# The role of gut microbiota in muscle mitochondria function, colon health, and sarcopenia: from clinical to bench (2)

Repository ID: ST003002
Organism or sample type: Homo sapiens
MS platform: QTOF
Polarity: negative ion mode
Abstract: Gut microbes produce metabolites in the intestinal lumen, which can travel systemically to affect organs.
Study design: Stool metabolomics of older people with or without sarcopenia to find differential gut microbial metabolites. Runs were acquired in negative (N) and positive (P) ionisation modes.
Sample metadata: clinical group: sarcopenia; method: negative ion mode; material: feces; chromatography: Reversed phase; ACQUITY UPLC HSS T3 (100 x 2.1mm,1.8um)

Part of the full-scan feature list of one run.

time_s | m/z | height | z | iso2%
615 | 612.893 | 3.5e2 | - | -
615 | 114.989 | 2.9e2 | - | -
616 | 371.258 | 8.7e2 | 1 | -
616 | 481.297 | 3.7e2 | - | -
621 | 216.853 | 1.1e3 | - | -
621 | 249.963 | 3.1e2 | - | -
621 | 253.794 | 9.3e2 | - | -
621 | 217.854 | 3.7e2 | - | -
621 | 786.839 | 3.3e2 | - | -
624 | 389.244 | 5.0e2 | - | -
624 | 59.015 | 4.1e2 | - | -
624 | 413.289 | 5.3e2 | - | -
625 | 301.216 | 3.1e2 | - | -
625 | 337.250 | 5.4e2 | - | -
627 | 397.294 | 4.3e2 | - | -
627 | 373.251 | 7.7e2 | - | -
630 | 768.861 | 4.9e2 | - | -
630 | 612.892 | 4.0e2 | - | -
631 | 239.201 | 4.6e2 | - | -
631 | 481.297 | 3.7e2 | - | -
631 | 227.201 | 1.0e3 | - | -
632 | 212.910 | 4.8e2 | - | -
633 | 409.250 | 6.2e2 | - | -
634 | 469.911 | 3.2e2 | - | -
635 | 255.791 | 6.9e2 | - | -
635 | 307.203 | 6.6e2 | - | -
635 | 199.850 | 5.5e2 | - | -
635 | 371.151 | 3.6e2 | - | -
635 | 334.222 | 6.6e2 | - | -
636 | 138.890 | 3.9e2 | - | -
636 | 101.925 | 3.1e2 | - | -
638 | 204.970 | 6.0e2 | - | -
638 | 239.201 | 6.4e2 | - | -
639 | 174.967 | 3.1e2 | - | -
639 | 114.990 | 3.7e2 | - | -
643 | 358.281 | 3.4e2 | - | -
644 | 599.365 | 6.6e2 | - | -
644 | 786.840 | 2.7e2 | - | -
646 | 249.963 | 4.1e2 | - | -
647 | 327.232 | 5.7e2 | - | -
649 | 235.820 | 4.1e2 | - | -
650 | 160.938 | 2.6e2 | - | -
651 | 311.168 | 9.1e2 | - | -
652 | 365.245 | 4.4e2 | - | -
652 | 114.990 | 2.9e2 | - | -
653 | 212.911 | 3.3e2 | - | -
655 | 303.232 | 4.0e2 | - | -
658 | 138.890 | 3.9e2 | - | -
659 | 235.819 | 4.0e2 | - | -
659 | 236.816 | 6.6e2 | - | -
661 | 101.925 | 3.0e2 | - | -
661 | 599.364 | 2.7e2 | - | -
661 | 160.938 | 5.8e2 | - | -
663 | 279.232 | 8.8e2 | - | -
663 | 365.245 | 8.7e2 | - | -
663 | 84.938 | 3.2e2 | - | -
663 | 162.914 | 6.3e2 | - | -
663 | 138.890 | 4.4e2 | - | -
664 | 156.944 | 5.7e2 | - | -
664 | 159.919 | 3.9e2 | - | -
664 | 114.989 | 3.8e2 | - | -
665 | 197.807 | 4.0e2 | - | -
665 | 612.893 | 4.3e2 | - | -
665 | 241.216 | 3.8e2 | - | -
666 | 146.966 | 4.1e2 | - | -
667 | 113.926 | 5.4e2 | - | -
667 | 482.300 | 4.0e2 | - | -
668 | 983.989 | 3.9e2 | - | -
671 | 481.297 | 1.1e3 | - | -
672 | 255.791 | 5.2e2 | - | -
672 | 786.839 | 3.3e2 | - | -
672 | 174.966 | 2.9e2 | - | -
673 | 253.793 | 6.1e2 | - | -
673 | 299.906 | 2.7e2 | - | -
674 | 112.933 | 2.7e2 | - | -
675 | 153.868 | 8.8e2 | - | -
675 | 155.865 | 6.6e2 | - | -
676 | 642.217 | 4.9e2 | - | -
678 | 325.183 | 9.0e2 | - | -
678 | 1036.991 | 6.3e2 | - | -
682 | 79.958 | 3.5e2 | - | -
685 | 339.199 | 4.0e2 | - | -
687 | 786.839 | 3.1e2 | - | -
689 | 469.911 | 3.1e2 | - | -
691 | 621.238 | 5.7e2 | - | -
691 | 305.248 | 6.0e2 | - | -
692 | 114.990 | 3.9e2 | - | -
692 | 113.926 | 3.4e2 | - | -
693 | 97.931 | 4.6e2 | - | -
693 | 160.938 | 3.8e2 | - | -
693 | 138.890 | 3.8e2 | - | -
693 | 161.882 | 2.8e2 | - | -
693 | 355.156 | 8.6e2 | - | -
693 | 258.863 | 5.3e2 | - | -
693 | 84.939 | 4.6e2 | - | -
693 | 622.240 | 2.7e2 | - | -
694 | 146.966 | 4.4e2 | - | -
694 | 159.920 | 4.2e2 | - | -
694 | 469.911 | 2.4e2 | - | -
695 | 190.944 | 2.6e2 | - | -
